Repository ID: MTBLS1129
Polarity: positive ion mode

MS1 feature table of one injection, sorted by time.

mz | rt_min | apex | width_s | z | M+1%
588.533 | 10.56 | 4.7e3 | 4 | - | -
279.092 | 10.56 | 1.0e4 | 6 | - | -
185.114 | 10.57 | 1.1e4 | 4 | - | -
437.193 | 10.57 | 7.1e3 | 5 | 1 | 27
338.341 | 10.57 | 4.2e3 | 6 | 1 | 26
229.142 | 10.57 | 1.0e4 | 4 | - | -
254.141 | 10.57 | 5.8e3 | 3 | - | -
149.931 | 10.58 | 1.5e4 | 2 | - | -
301.074 | 10.58 | 8.5e3 | 3 | - | -
337.102 | 10.58 | 4.1e3 | 3 | - | -
605.438 | 10.58 | 3.7e3 | 2 | 1 | 36
669.418 | 10.58 | 2.9e4 | 2 | 1 | 30
106.059 | 10.58 | 2.7e4 | 1 | - | -
361.235 | 10.58 | 2.2e4 | 3 | - | -
217.107 | 10.58 | 1.8e4 | 2 | - | -
359.240 | 10.58 | 1.7e4 | 3 | - | -
236.070 | 10.58 | 1.7e4 | 4 | - | -
166.107 | 10.58 | 1.4e4 | 6 | - | -
121.966 | 10.58 | 1.4e4 | 2 | - | -
713.444 | 10.58 | 1.3e4 | 2 | 1 | 35
532.382 | 10.58 | 7.8e3 | 5 | 1 | 27
326.876 | 10.58 | 7.7e3 | 3 | - | -
425.213 | 10.58 | 7.4e3 | 2 | 1 | 22
123.964 | 10.58 | 6.8e3 | 2 | - | -
447.902 | 10.58 | 5.9e3 | 2 | - | -
204.122 | 10.58 | 5.2e3 | 3 | - | -
177.113 | 10.58 | 4.6e3 | 7 | - | -
191.129 | 10.58 | 4.5e3 | 2 | - | -
62.932 | 10.58 | 4.0e3 | 1 | - | -
561.413 | 10.58 | 4.0e3 | 2 | - | -
316.927 | 10.58 | 3.9e3 | 2 | - | -
881.751 | 10.58 | 3.6e3 | 4 | - | -
165.114 | 10.59 | 3.2e4 | 2 | - | -
261.130 | 10.59 | 3.1e4 | 3 | - | -
158.963 | 10.59 | 3.0e4 | 3 | - | -
148.087 | 10.59 | 1.3e4 | 3 | - | -
189.114 | 10.59 | 8.1e3 | 6 | - | -
162.103 | 10.59 | 5.7e3 | 16 | - | -
207.124 | 10.59 | 4.8e3 | 2 | - | -
610.188 | 10.59 | 4.3e3 | 1 | - | -
864.568 | 10.59 | 1.6e4 | 1 | - | -
922.553 | 10.59 | 1.2e4 | 2 | 1 | 43
745.478 | 10.59 | 9.3e3 | 1 | - | -
816.579 | 10.60 | 2.7e4 | 2 | 1 | 33
793.564 | 10.60 | 2.2e4 | 2 | - | -
723.496 | 10.60 | 2.0e4 | 2 | - | -
437.237 | 10.60 | 2.0e4 | 2 | - | -
749.513 | 10.60 | 1.6e4 | 1 | - | -
783.070 | 10.60 | 1.4e4 | 1 | - | -
741.537 | 10.60 | 1.4e4 | 2 | - | -
309.089 | 10.60 | 1.3e4 | 2 | - | -
721.473 | 10.60 | 1.1e4 | 2 | - | -
722.503 | 10.60 | 9.0e3 | 3 | - | -
747.487 | 10.60 | 8.8e3 | 2 | - | -
426.319 | 10.60 | 3.0e4 | 2 | 2 | 39
764.547 | 10.60 | 2.8e4 | 2 | 1 | 48
422.760 | 10.60 | 2.6e4 | 2 | 2 | 54
494.809 | 10.60 | 2.6e4 | 1 | - | -
702.539 | 10.60 | 2.6e4 | 2 | - | -
385.903 | 10.60 | 2.1e4 | 2 | - | -
793.075 | 10.60 | 1.9e4 | 2 | - | -
792.057 | 10.60 | 1.7e4 | 2 | - | -
257.939 | 10.60 | 1.6e4 | 2 | - | -
218.911 | 10.60 | 1.3e4 | 2 | - | -
729.583 | 10.60 | 1.3e4 | 2 | - | -
803.522 | 10.60 | 1.2e4 | 2 | - | -
860.617 | 10.60 | 1.2e4 | 2 | - | -
858.585 | 10.60 | 1.2e4 | 3 | - | -
216.950 | 10.60 | 1.2e4 | 2 | - | -
805.077 | 10.60 | 1.1e4 | 1 | - | -
223.990 | 10.60 | 1.1e4 | 7 | - | -
800.520 | 10.60 | 1.0e4 | 2 | - | -
866.512 | 10.60 | 9.8e3 | 2 | - | -
416.782 | 10.60 | 9.4e3 | 2 | - | -
391.279 | 10.60 | 8.3e3 | 2 | - | -
475.742 | 10.60 | 7.8e3 | 2 | - | -
386.259 | 10.60 | 7.4e3 | 2 | - | -
786.072 | 10.60 | 7.3e3 | 1 | - | -
894.536 | 10.60 | 6.3e3 | 2 | - | -
925.499 | 10.60 | 5.9e3 | 2 | - | -
286.896 | 10.60 | 3.8e3 | 2 | - | -
771.613 | 10.61 | 3.0e4 | 2 | - | -
753.543 | 10.61 | 2.9e4 | 2 | - | -
730.529 | 10.61 | 2.9e4 | 2 | - | -
321.209 | 10.61 | 2.8e4 | 2 | - | -
731.601 | 10.61 | 2.7e4 | 2 | - | -
404.787 | 10.61 | 2.7e4 | 2 | 2 | 57
464.749 | 10.61 | 2.6e4 | 2 | 2 | 53
405.788 | 10.61 | 2.5e4 | 2 | 2 | 53
424.775 | 10.61 | 2.5e4 | 2 | - | -
844.527 | 10.61 | 2.3e4 | 2 | 1 | 41
815.691 | 10.61 | 2.3e4 | 2 | 1 | 40
386.762 | 10.61 | 2.2e4 | 2 | - | -
838.624 | 10.61 | 2.2e4 | 2 | 1 | 47
362.237 | 10.61 | 2.1e4 | 2 | - | -
717.586 | 10.61 | 2.0e4 | 2 | - | -
385.752 | 10.61 | 1.9e4 | 2 | - | -
463.743 | 10.61 | 1.9e4 | 1 | - | -
343.195 | 10.61 | 1.9e4 | 2 | - | -
763.608 | 10.61 | 1.8e4 | 2 | - | -
800.627 | 10.61 | 1.6e4 | 2 | - | -
736.587 | 10.61 | 1.6e4 | 2 | - | -
364.260 | 10.61 | 1.5e4 | 2 | - | -
242.916 | 10.61 | 1.5e4 | 3 | - | -
381.740 | 10.61 | 1.5e4 | 2 | - | -
743.590 | 10.61 | 1.4e4 | 2 | - | -
385.277 | 10.61 | 1.4e4 | 2 | - | -
806.084 | 10.61 | 1.3e4 | 2 | - | -
740.532 | 10.61 | 1.3e4 | 1 | - | -
417.796 | 10.61 | 1.3e4 | 2 | 2 | 54
822.641 | 10.61 | 1.3e4 | 2 | - | -
490.810 | 10.61 | 1.3e4 | 1 | - | -
370.752 | 10.61 | 1.2e4 | 2 | - | -
738.528 | 10.61 | 1.1e4 | 2 | - | -
361.271 | 10.61 | 1.1e4 | 2 | - | -
331.842 | 10.61 | 1.1e4 | 3 | - | -
369.740 | 10.61 | 1.1e4 | 3 | 2 | 53
387.274 | 10.61 | 1.0e4 | 2 | - | -
394.749 | 10.61 | 1.0e4 | 3 | - | -
611.542 | 10.61 | 9.9e3 | 2 | - | -
199.951 | 10.61 | 9.6e3 | 2 | - | -
408.771 | 10.61 | 9.2e3 | 2 | - | -
360.220 | 10.61 | 9.1e3 | 2 | - | -
599.497 | 10.61 | 8.9e3 | 3 | - | -
434.306 | 10.61 | 8.8e3 | 2 | - | -
492.342 | 10.61 | 8.5e3 | 2 | - | -
629.552 | 10.61 | 8.2e3 | 3 | - | -
716.515 | 10.61 | 7.8e3 | 2 | - | -
346.256 | 10.61 | 7.7e3 | 2 | - | -
487.741 | 10.61 | 7.6e3 | 2 | - | -
436.269 | 10.61 | 7.4e3 | 2 | - | -
585.524 | 10.61 | 6.9e3 | 2 | - | -
367.193 | 10.61 | 6.8e3 | 2 | - | -
464.347 | 10.61 | 6.7e3 | 2 | - | -
856.717 | 10.61 | 6.2e3 | 1 | - | -
145.981 | 10.61 | 4.6e3 | 2 | - | -
859.613 | 10.61 | 4.1e3 | 2 | - | -
247.891 | 10.61 | 2.8e4 | 2 | - | -
627.534 | 10.61 | 2.2e4 | 3 | 1 | 46
100.957 | 10.61 | 2.1e4 | 4 | - | -
577.519 | 10.61 | 2.0e4 | 3 | 1 | 28
407.756 | 10.61 | 1.7e4 | 3 | - | -
347.817 | 10.61 | 1.7e4 | 8 | - | -
335.165 | 10.61 | 1.6e4 | 2 | - | -
601.514 | 10.61 | 1.4e4 | 3 | - | -
143.981 | 10.61 | 1.3e4 | 2 | - | -
689.560 | 10.61 | 1.3e4 | 2 | - | -
382.748 | 10.61 | 1.3e4 | 2 | - | -
605.550 | 10.61 | 1.2e4 | 2 | 1 | 36
380.271 | 10.61 | 1.1e4 | 3 | - | -
339.221 | 10.61 | 9.9e3 | 2 | - | -
387.774 | 10.61 | 9.5e3 | 2 | - | -
463.259 | 10.61 | 9.1e3 | 3 | - | -
360.849 | 10.61 | 8.3e3 | 3 | - | -
485.735 | 10.61 | 8.3e3 | 2 | - | -
408.263 | 10.61 | 8.2e3 | 2 | - | -
625.513 | 10.61 | 7.0e3 | 3 | - | -
422.240 | 10.61 | 6.7e3 | 2 | - | -
401.284 | 10.61 | 6.7e3 | 3 | - | -
484.728 | 10.61 | 5.4e3 | 2 | - | -
384.283 | 10.61 | 4.4e3 | 2 | - | -
600.508 | 10.61 | 3.6e3 | 3 | - | -
287.889 | 10.62 | 2.1e4 | 2 | - | -
248.900 | 10.62 | 1.7e4 | 3 | - | -
575.501 | 10.62 | 1.1e4 | 3 | 1 | 46
299.889 | 10.62 | 1.1e4 | 3 | - | -
202.898 | 10.62 | 3.8e3 | 5 | - | -
163.991 | 10.62 | 2.8e4 | 3 | - | -
124.957 | 10.62 | 2.0e4 | 4 | - | -
138.994 | 10.62 | 1.4e4 | 1 | - | -
167.986 | 10.62 | 1.1e4 | 4 | - | -
625.525 | 10.62 | 6.2e3 | 3 | - | -
327.202 | 10.62 | 6.0e3 | 4 | - | -
466.218 | 10.62 | 4.8e3 | 2 | - | -
94.965 | 10.62 | 3.6e3 | 3 | - | -
140.995 | 10.63 | 1.4e4 | 1 | - | -
303.884 | 10.63 | 9.0e3 | 7 | - | -
969.415 | 10.63 | 7.7e3 | 2 | - | -
945.402 | 10.63 | 7.0e3 | 1 | - | -
971.419 | 10.63 | 6.7e3 | 2 | - | -
173.928 | 10.63 | 5.6e3 | 13 | - | -
204.890 | 10.63 | 4.2e3 | 5 | - | -
225.911 | 10.63 | 2.8e4 | 3 | - | -
369.351 | 10.63 | 2.2e4 | 4 | 1 | 31
133.927 | 10.63 | 1.6e4 | 3 | - | -
258.887 | 10.63 | 1.5e4 | 27 | - | -
126.970 | 10.63 | 1.5e4 | 3 | - | -
99.513 | 10.63 | 1.1e4 | 5 | - | -
197.916 | 10.63 | 1.0e4 | 3 | - | -
259.895 | 10.63 | 8.7e3 | 2 | - | -
176.951 | 10.63 | 8.3e3 | 1 | - | -
108.961 | 10.63 | 6.8e3 | 6 | - | -
245.917 | 10.63 | 5.6e3 | 3 | - | -
189.113 | 10.63 | 5.4e3 | 4 | - | -
213.889 | 10.63 | 5.4e3 | 2 | - | -
284.924 | 10.63 | 4.8e3 | 3 | - | -
174.954 | 10.64 | 3.0e4 | 3 | - | -
90.508 | 10.64 | 3.0e4 | 5 | - | -
112.978 | 10.64 | 2.4e4 | 2 | - | -
278.891 | 10.64 | 1.3e4 | 6 | - | -
